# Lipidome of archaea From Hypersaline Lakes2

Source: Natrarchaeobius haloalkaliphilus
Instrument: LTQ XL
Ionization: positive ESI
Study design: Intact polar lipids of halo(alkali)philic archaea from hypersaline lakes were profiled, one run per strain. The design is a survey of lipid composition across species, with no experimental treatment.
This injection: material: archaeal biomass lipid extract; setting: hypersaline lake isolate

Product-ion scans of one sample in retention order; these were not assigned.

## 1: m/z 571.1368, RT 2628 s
above 30% of base peak	341.8792, 450.4960, 459.0037
5-30%	133.0912, 177.0922, 221.2387, 251.7458, 273.8409, 313.2913, 319.8227, 357.2896, 363.8318, 526.8946, 549.1115

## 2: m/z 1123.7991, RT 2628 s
above 30% of base peak	265.3163, 313.3177, 353.3054, 357.3474, 397.2524, 441.3727, 485.3771, 529.4761, 705.4991, 899.9510, 992.0490, 1035.6902, 1061.6360, 1079.9084

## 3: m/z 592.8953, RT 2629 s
above 30% of base peak	459.1291, 583.9619, 584.7235
5-30%	295.6907, 575.5810, 582.8391
below 5%	273.9009, 398.9328, 450.2820, 460.1013, 540.2325, 562.2988

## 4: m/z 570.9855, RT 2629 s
above 30% of base peak	341.9473, 459.0433, 562.1523
5-30%	221.2060, 229.7389, 251.9261, 273.7141, 319.8528, 363.7237, 450.3557, 524.9514, 527.1303, 549.1339, 563.0965

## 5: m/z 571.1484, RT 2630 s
above 30% of base peak	458.9832
5-30%	177.1813, 207.7795, 221.0870, 229.7745, 265.2585, 319.8545, 341.8885, 357.2935, 363.7335, 364.3810, 385.7523, 527.2048, 549.0909

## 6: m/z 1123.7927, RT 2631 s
above 30% of base peak	265.2336, 309.2919, 313.2458, 357.2986, 441.5076, 485.3850, 529.4069, 573.4265, 617.3791, 749.5346, 899.6218, 903.6621, 1035.7061, 1079.7908

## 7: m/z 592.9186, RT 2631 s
above 30% of base peak	583.9747, 584.6919
5-30%	273.7194, 458.8485, 459.5432, 575.7120, 583.1979
below 5%	221.1228, 295.7725, 377.0150, 398.8481, 450.2878, 540.2776, 585.5898

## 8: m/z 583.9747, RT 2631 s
above 30% of base peak	458.9766
5-30%	133.1405, 221.2207, 243.2617, 251.8426, 265.1078, 273.7674, 354.7904, 376.8987, 383.3433, 562.0681
below 5%	414.9621, 539.9594, 564.4416

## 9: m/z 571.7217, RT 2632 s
above 30% of base peak	458.9792, 562.2454
5-30%	207.7772, 221.1690, 229.8148, 319.9799, 341.7209, 363.6921, 385.8520, 437.0631, 525.0257, 527.2182, 549.2122, 563.1620

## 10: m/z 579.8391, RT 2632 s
above 30% of base peak	570.9529, 571.6442
5-30%	459.1251
below 5%	251.8744, 363.7259, 527.2048, 549.2304, 561.1111, 562.3061

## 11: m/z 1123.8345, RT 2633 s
above 30% of base peak	265.1885, 313.3185, 353.2978, 357.2769, 397.2908, 441.4360, 573.6593, 617.4280, 749.7515, 899.6252, 1035.6803, 1036.5415, 1079.8748, 1120.9655

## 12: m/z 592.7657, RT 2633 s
above 30% of base peak	584.1407
5-30%	459.0926, 583.0915, 585.1879
below 5%	273.8202, 398.7500, 450.4866, 460.0148, 575.6877

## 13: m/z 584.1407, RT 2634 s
above 30% of base peak	450.5103, 458.8575, 459.5110
5-30%	207.8527, 265.3125, 273.7133, 295.6949, 339.1930, 354.9418, 376.9066, 398.8680, 540.1127, 562.1879, 564.4956

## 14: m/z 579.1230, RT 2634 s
above 30% of base peak	459.1007, 570.9406, 571.6315
5-30%	273.8043, 363.9158, 385.9730, 407.9052, 527.1898, 549.2053, 561.2130
below 5%	229.8190, 319.9633, 341.8513, 357.3392

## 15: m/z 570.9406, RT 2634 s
above 30% of base peak	341.7212, 450.3981, 458.8304, 459.5124
5-30%	177.1198, 221.1933, 229.7394, 251.7324, 273.7675, 319.7479, 357.1869, 363.9970, 385.8740, 548.8710

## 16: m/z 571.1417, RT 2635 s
above 30% of base peak	459.0367
5-30%	177.1841, 221.2753, 243.2959, 273.7607, 313.2856, 319.8998, 341.7416, 357.3580, 363.7778, 385.7713, 450.4825, 526.9953, 548.9965

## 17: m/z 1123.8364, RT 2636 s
above 30% of base peak	265.1705, 309.2787, 313.2330, 353.4275, 357.3008, 397.4163, 441.1270, 485.4711, 573.3129, 577.4007, 617.4850, 793.5693, 899.4615, 991.8939

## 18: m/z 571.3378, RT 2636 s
above 30% of base peak	458.9899, 525.0181, 561.9007, 562.6910
5-30%	221.1812, 229.7565, 265.2159, 273.7788, 341.7815, 357.2390, 363.8245, 385.8874, 450.5278, 527.2242

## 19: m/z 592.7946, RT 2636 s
above 30% of base peak	584.1501
5-30%	458.8328, 459.5507, 583.1679, 585.1561
below 5%	273.7960, 295.7800, 309.3187, 450.4593, 575.3203

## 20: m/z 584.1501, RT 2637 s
above 30% of base peak	450.5141, 458.8179, 459.5164
5-30%	177.1906, 221.2476, 273.7670, 353.2235, 354.7439, 376.9140, 383.3037, 398.7091, 443.0200, 539.9268, 561.9431

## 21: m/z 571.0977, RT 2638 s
above 30% of base peak	459.0096
5-30%	133.0955, 177.1596, 221.2640, 313.2854, 319.8585, 342.0047, 357.3321, 363.7938, 385.6873, 450.2918, 450.9466, 527.2100, 549.1452

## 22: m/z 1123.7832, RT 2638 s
above 30% of base peak	265.1342, 309.3057, 313.3676, 353.4096, 357.2847, 441.3016, 529.5776, 573.5412, 661.4103, 709.2194, 899.7261, 1035.8983, 1079.8198, 1080.7820

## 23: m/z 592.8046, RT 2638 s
above 30% of base peak	584.1967
5-30%	459.0587, 583.2441, 585.1773
below 5%	251.7769, 273.8998, 309.3555, 540.0345, 575.1205, 576.1880

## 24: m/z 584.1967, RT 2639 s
above 30% of base peak	458.9713
5-30%	133.1366, 177.1708, 207.7942, 221.2404, 243.2683, 265.3350, 354.7979, 376.7365, 450.3264, 451.0142, 459.9170, 539.8766, 562.1046

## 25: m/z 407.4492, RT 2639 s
above 30% of base peak	360.3912
below 5%	362.4115

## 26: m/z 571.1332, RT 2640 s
above 30% of base peak	459.0183
5-30%	133.1339, 221.2820, 273.7018, 295.6895, 313.2645, 319.7477, 341.6752, 357.3531, 363.7310, 385.7454, 450.5070, 526.9324, 548.7868

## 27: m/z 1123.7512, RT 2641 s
above 30% of base peak	309.3052, 353.3912, 357.3871, 397.4266, 485.4543, 529.3768, 661.6419, 705.6401, 899.5906, 903.8774, 1035.7675, 1036.6469, 1079.8125
5-30%	793.5353

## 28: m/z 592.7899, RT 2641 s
above 30% of base peak	584.1412
5-30%	458.8560, 583.0325, 585.2895
below 5%	295.8319, 309.3648, 377.0236, 399.1942, 540.1821, 575.7313

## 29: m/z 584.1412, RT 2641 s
above 30% of base peak	459.0876
5-30%	133.1725, 221.2327, 243.0747, 251.7921, 265.2820, 273.8252, 354.8830, 376.9547, 383.4413, 450.3689, 450.9799, 539.8436, 562.1627

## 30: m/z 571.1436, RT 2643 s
above 30% of base peak	450.2436, 458.8288, 459.5143
5-30%	133.1221, 177.2146, 207.7608, 221.2345, 229.7734, 313.3787, 319.9868, 341.6750, 363.7880, 527.0529, 548.9409

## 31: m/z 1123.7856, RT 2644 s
above 30% of base peak	309.2764, 313.2852, 353.2435, 357.3312, 397.2567, 441.2829, 485.3113, 573.4516, 661.6102, 705.4823, 885.5159, 1079.5433, 1080.9259, 1103.7904

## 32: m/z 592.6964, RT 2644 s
above 30% of base peak	584.1501
5-30%	459.0218, 575.3730, 583.1596, 585.1795
below 5%	251.7447, 309.3386, 398.9406, 460.0797

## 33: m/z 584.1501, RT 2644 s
above 30% of base peak	450.5354, 458.8728
5-30%	133.0928, 177.1729, 199.1979, 221.2200, 229.7419, 243.2778, 251.8159, 353.1897, 355.7350, 376.7874, 437.0297, 540.1931

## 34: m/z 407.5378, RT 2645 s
above 30% of base peak	362.3429, 388.9661, 391.3691
5-30%	223.2038, 270.9707, 273.0953, 339.0231, 341.0774, 347.1134, 363.3532, 390.0755, 397.7784, 398.8105, 405.6502

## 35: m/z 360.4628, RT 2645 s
above 30% of base peak	343.1678
5-30%	293.3477, 345.1902, 357.1697

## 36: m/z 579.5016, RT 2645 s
above 30% of base peak	570.8842, 571.6512
5-30%	385.8988, 458.8319, 459.5006, 561.1382
below 5%	251.8535, 295.7031, 341.8742, 363.7160, 527.2365, 549.2144, 562.3420

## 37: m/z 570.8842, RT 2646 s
above 30% of base peak	450.4618, 459.0255
5-30%	133.1419, 177.1658, 221.2475, 251.7602, 273.8167, 309.3141, 319.8732, 341.9634, 357.3040, 363.8584, 527.0775, 549.0226

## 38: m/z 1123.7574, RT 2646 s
above 30% of base peak	265.2500, 309.3688, 357.2224, 397.4432, 441.4718, 485.3558, 617.3941, 619.6699, 661.8683, 705.4789, 837.7302, 1079.9441, 1103.9550, 1104.7156

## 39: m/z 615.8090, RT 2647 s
above 30% of base peak	481.1054, 607.0192, 607.6435
5-30%	273.8238, 341.1592, 378.0082, 406.3817, 421.8856, 482.1629, 585.1038, 598.3845, 599.3256
below 5%	251.8126, 563.2608

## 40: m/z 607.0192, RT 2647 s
above 30% of base peak	481.0512
5-30%	177.1967, 221.1588, 251.7289, 273.8512, 295.7061, 333.7035, 356.0589, 377.9047, 385.2032, 399.8896, 472.4362, 563.1733, 585.1871

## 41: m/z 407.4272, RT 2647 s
above 30% of base peak	387.6720, 389.1035, 391.3372
5-30%	199.2317, 239.2469, 266.3108, 271.1527, 273.0740, 344.3838, 347.3104, 363.3647, 388.3871, 390.2872, 398.8915

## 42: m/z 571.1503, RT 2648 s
above 30% of base peak	363.8951, 450.4096, 458.7897, 459.5227
5-30%	133.1754, 177.1126, 221.1635, 273.7244, 341.7122, 342.3717, 357.3391, 385.8138, 526.8586, 548.9798

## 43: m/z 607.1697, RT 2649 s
above 30% of base peak	355.8587, 377.8946, 472.3029, 481.0085
5-30%	177.1533, 251.7781, 265.2856, 333.9617, 341.3855, 385.4526, 399.8860, 563.0935, 584.9228, 591.5071

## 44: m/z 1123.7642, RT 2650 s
above 30% of base peak	267.1113, 293.3321, 357.2872, 397.1876, 485.4591, 617.5705, 661.4429, 886.3066, 899.6072, 947.8117, 973.6980, 1035.6433, 1079.8951, 1103.1903

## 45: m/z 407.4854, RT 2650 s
above 30% of base peak	360.3900
5-30%	361.3915

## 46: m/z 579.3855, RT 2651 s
above 30% of base peak	571.1004
5-30%	385.9867, 459.0094, 561.0986, 570.0439, 572.0969
below 5%	273.8739, 342.0133, 364.0616

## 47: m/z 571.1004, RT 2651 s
above 30% of base peak	459.0200
5-30%	177.1756, 221.1840, 251.7911, 273.8017, 295.7339, 319.7294, 341.8583, 357.2539, 363.7109, 436.7313, 450.4928, 526.8973, 549.0934

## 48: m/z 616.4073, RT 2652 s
above 30% of base peak	607.0615, 607.7191
5-30%	378.0439, 481.0786, 563.2260
below 5%	273.8472, 295.9120, 341.2311, 355.9752, 399.7039, 421.9798, 481.9115, 585.2780, 598.3981

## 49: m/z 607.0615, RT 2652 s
above 30% of base peak	355.9312, 377.8915, 472.4661, 480.8449, 481.5591
5-30%	177.2110, 221.1718, 251.8247, 333.9150, 341.3667, 385.2681, 399.8929, 563.6318, 591.4252

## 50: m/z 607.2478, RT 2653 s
above 30% of base peak	355.9846, 481.0340
5-30%	221.2605, 251.8194, 265.2367, 273.8463, 309.2473, 333.7181, 341.2844, 377.9051, 385.3388, 472.5242, 563.0479, 585.1622

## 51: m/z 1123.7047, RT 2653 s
above 30% of base peak	309.2133, 313.3312, 357.3008, 441.2422, 529.4479, 1103.6586
5-30%	353.2897, 401.4661, 485.3332, 573.5197, 665.3947, 705.4775, 837.7160, 1035.6030

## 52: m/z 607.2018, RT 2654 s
above 30% of base peak	377.8796, 481.0417
5-30%	133.0631, 177.1883, 221.1286, 229.8072, 251.7495, 333.8515, 341.2636, 355.9375, 472.3377, 562.9623, 585.1510, 591.4402

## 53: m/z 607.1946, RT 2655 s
above 30% of base peak	480.9902
5-30%	177.1446, 199.2097, 221.1187, 295.7741, 333.7209, 341.4128, 355.7962, 377.8402, 385.2323, 399.8583, 562.8714, 585.1740, 591.4884

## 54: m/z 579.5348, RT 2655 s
above 30% of base peak	571.1107
5-30%	458.7777, 459.5219, 561.0669, 570.1136, 572.0383
below 5%	251.7321, 273.8151, 341.7702, 363.9939, 386.0411, 561.9287, 562.7518, 569.0966

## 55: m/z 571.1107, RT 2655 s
above 30% of base peak	459.0206
5-30%	133.0955, 177.2018, 229.7536, 251.7292, 265.1926, 273.7242, 313.3630, 341.8085, 357.2050, 363.9000, 436.9152, 450.2944, 549.0268

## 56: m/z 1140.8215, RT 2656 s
above 30% of base peak	1123.6967, 1124.7638
5-30%	353.1689, 1103.6572, 1104.7883, 1121.6497
below 5%	265.2046, 313.3149, 357.4051, 397.4268, 441.4207, 485.3937, 573.3947, 1120.6753

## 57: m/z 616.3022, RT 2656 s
above 30% of base peak	607.0251, 607.6931
5-30%	481.1117, 563.2913
below 5%	251.8935, 273.8677, 295.8859, 355.9579, 377.8278, 421.9604, 482.0552, 585.2510, 598.7711, 608.5913

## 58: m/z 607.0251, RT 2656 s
above 30% of base peak	480.9413
5-30%	207.7959, 221.1702, 229.8023, 265.3005, 273.7299, 355.9366, 377.8132, 385.1852, 399.9585, 472.5795, 562.8592, 563.7701, 585.1956

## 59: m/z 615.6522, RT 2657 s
above 30% of base peak	481.0914, 606.9670, 607.7025
5-30%	273.8773, 341.3190, 356.0330, 377.8145, 385.3012, 399.7048, 422.0227, 585.1956, 598.6646
below 5%	177.1969, 563.6790

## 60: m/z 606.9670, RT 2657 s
above 30% of base peak	355.7871, 480.9561
5-30%	133.1657, 221.1764, 229.8201, 265.1779, 309.2477, 333.9138, 341.2744, 378.0261, 399.6888, 562.9434, 584.9646, 591.5562

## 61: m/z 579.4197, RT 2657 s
above 30% of base peak	571.1541
5-30%	342.0055, 364.0136, 386.0055, 459.0681, 561.0350, 562.2564, 569.0821, 570.1504, 572.1662
below 5%	251.7860, 273.8203, 450.5253, 549.1528

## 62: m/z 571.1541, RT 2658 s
above 30% of base peak	459.0241
5-30%	133.1273, 177.1409, 221.1296, 229.7907, 295.7799, 319.8976, 342.0208, 363.8963, 385.7508, 436.9650, 450.3569, 527.1203, 549.0678

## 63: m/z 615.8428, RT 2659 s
above 30% of base peak	481.0846, 606.9813, 607.5986
5-30%	295.7040, 356.0656, 377.9970, 400.0373, 421.9832, 598.7546, 608.2125
below 5%	229.8038, 273.6992, 385.3345, 563.8021

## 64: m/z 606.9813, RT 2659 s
above 30% of base peak	355.9417, 481.1032
5-30%	199.1910, 251.8329, 265.2450, 273.6977, 333.8981, 341.2684, 377.9675, 385.3334, 472.3426, 563.0914, 585.2875, 591.4381

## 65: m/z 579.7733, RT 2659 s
above 30% of base peak	570.4652, 571.2846
5-30%	459.0721, 561.1086, 569.2070
below 5%	273.7796, 342.0105, 527.2318, 562.1943

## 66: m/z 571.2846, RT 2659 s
above 30% of base peak	458.9860
5-30%	177.1874, 207.7538, 251.7215, 265.3081, 313.3342, 319.7666, 341.7429, 357.3222, 363.7907, 436.7996, 450.3860, 527.0394, 548.9597

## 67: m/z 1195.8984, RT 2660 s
above 30% of base peak	309.3411, 341.1683, 353.2592, 385.3640, 397.3759, 529.1941, 605.2449, 617.4737, 693.0753, 837.4928, 943.6579, 1107.9312, 1151.8539, 1152.9153

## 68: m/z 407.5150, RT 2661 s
above 30% of base peak	360.4058
5-30%	361.3878

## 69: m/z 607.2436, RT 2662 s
above 30% of base peak	481.0241
5-30%	177.1240, 221.1788, 229.7863, 273.7234, 295.7344, 355.8068, 377.7540, 385.4453, 399.8474, 472.4435, 563.1324, 585.0897, 591.4467

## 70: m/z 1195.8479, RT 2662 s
above 30% of base peak	265.2776, 309.3258, 341.4032, 353.3371, 397.4490, 398.4070, 485.3853, 617.3975, 705.5211, 793.5267, 943.6942, 1001.8549, 1063.7716, 1151.9021

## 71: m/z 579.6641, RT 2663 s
above 30% of base peak	571.1228
5-30%	459.0695, 561.1830, 569.3084, 570.1736, 572.1187
below 5%	273.8801, 364.0315, 385.9956, 560.5712, 562.3373

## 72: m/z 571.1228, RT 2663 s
above 30% of base peak	436.7393, 450.4452, 458.8791
5-30%	133.1389, 177.1100, 221.1151, 265.1662, 273.7048, 341.7460, 357.3559, 363.8235, 459.5558, 526.9289, 548.9503

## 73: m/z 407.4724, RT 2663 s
above 30% of base peak	360.3838
5-30%	361.3448

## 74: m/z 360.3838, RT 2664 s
above 30% of base peak	343.1557, 344.0548
5-30%	292.3775

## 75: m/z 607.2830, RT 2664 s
above 30% of base peak	355.8937, 481.0694
5-30%	221.2272, 273.8651, 295.7045, 333.6981, 341.3128, 377.9660, 385.2502, 399.8381, 472.5346, 563.1335, 585.4284, 591.4561

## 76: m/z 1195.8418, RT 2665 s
above 30% of base peak	265.2568, 353.1987, 385.3262, 397.1472, 441.2613, 485.1526, 573.2078, 617.3814, 661.4084, 705.4279, 749.2736, 975.8201, 1151.9519, 1152.7246

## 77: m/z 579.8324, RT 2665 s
above 30% of base peak	570.3870, 571.1584
5-30%	458.9216, 459.5323, 561.1380, 569.1826, 572.1562
below 5%	341.8709, 364.0151, 560.4306, 562.7236

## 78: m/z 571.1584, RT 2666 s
above 30% of base peak	221.1762, 341.7507, 450.3768, 458.9285
5-30%	133.1300, 229.7894, 251.8127, 313.3643, 357.2868, 363.7643, 385.7733, 436.9255, 527.2194, 548.7975

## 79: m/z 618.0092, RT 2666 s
above 30% of base peak	607.0279, 607.7370
5-30%	481.1928, 608.6761
below 5%	563.2238, 609.4556

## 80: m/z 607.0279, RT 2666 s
above 30% of base peak	355.9993, 481.0822
5-30%	177.1540, 221.2781, 229.7390, 251.7682, 273.7750, 333.8954, 341.2999, 377.9493, 472.3222, 473.1261, 563.1440, 591.4393

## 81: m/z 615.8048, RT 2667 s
above 30% of base peak	607.1373
5-30%	399.9761, 480.8528, 481.5487, 563.2964, 608.1700
below 5%	251.8974, 273.8769, 317.7371, 355.8246, 377.8591, 422.0941, 598.7706

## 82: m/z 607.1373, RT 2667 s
above 30% of base peak	481.0002
5-30%	177.1454, 221.1672, 243.1913, 273.8385, 333.8152, 341.2673, 355.9247, 377.8954, 385.3982, 472.4553, 563.1137, 585.2509, 591.5317

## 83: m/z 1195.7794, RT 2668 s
above 30% of base peak	309.3071, 353.2626, 385.4561, 441.3704, 485.2930, 573.4658, 617.5506, 661.5748, 793.4246, 943.4980, 1107.7616, 1151.7458, 1152.9960
5-30%	574.6478

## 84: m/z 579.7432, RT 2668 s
above 30% of base peak	571.1671
5-30%	459.0518, 561.1152, 569.1998, 570.1356, 572.1409
below 5%	273.9569, 363.9547, 560.3235

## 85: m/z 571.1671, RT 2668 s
above 30% of base peak	450.2873, 459.0730, 527.2090
5-30%	221.0827, 251.8564, 265.3258, 273.7792, 319.9598, 341.9693, 357.2786, 363.6540, 436.9494, 450.9560, 548.9768

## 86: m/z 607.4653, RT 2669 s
above 30% of base peak	472.5587, 481.0484
5-30%	177.1545, 221.2787, 273.8078, 333.7296, 341.3276, 355.8311, 378.0082, 385.2773, 399.8267, 563.1160, 585.1287, 591.4344

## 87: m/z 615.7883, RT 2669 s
above 30% of base peak	481.1027, 606.9948, 607.6716
5-30%	251.8376, 273.9031, 356.0146, 378.1134, 422.0205, 482.1049, 563.2647
below 5%	221.2165, 333.9710, 385.3014, 400.0534

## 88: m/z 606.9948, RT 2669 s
above 30% of base peak	481.0037
5-30%	177.1249, 221.1619, 229.8276, 265.2875, 273.7436, 341.3129, 355.7716, 377.8498, 385.3337, 399.9462, 472.5423, 563.0683, 585.1035

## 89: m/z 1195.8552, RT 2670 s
above 30% of base peak	265.2635, 309.2339, 353.2955, 385.4139, 397.4221, 529.3807, 573.4738, 661.2905, 705.5891, 749.3872, 943.5522, 944.6491, 1063.8279, 1151.7960

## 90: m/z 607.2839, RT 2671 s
above 30% of base peak	481.0634
5-30%	221.2711, 251.7184, 273.7414, 295.7233, 355.9670, 378.0659, 385.2666, 399.8045, 472.5349, 482.0253, 563.2305, 585.2932, 591.5161

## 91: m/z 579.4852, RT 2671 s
above 30% of base peak	571.2499
5-30%	459.0829, 561.0722, 562.2052, 569.3396, 570.3038
below 5%	273.7067, 342.0510, 364.0362, 386.0048, 459.9272, 527.1850, 549.2452
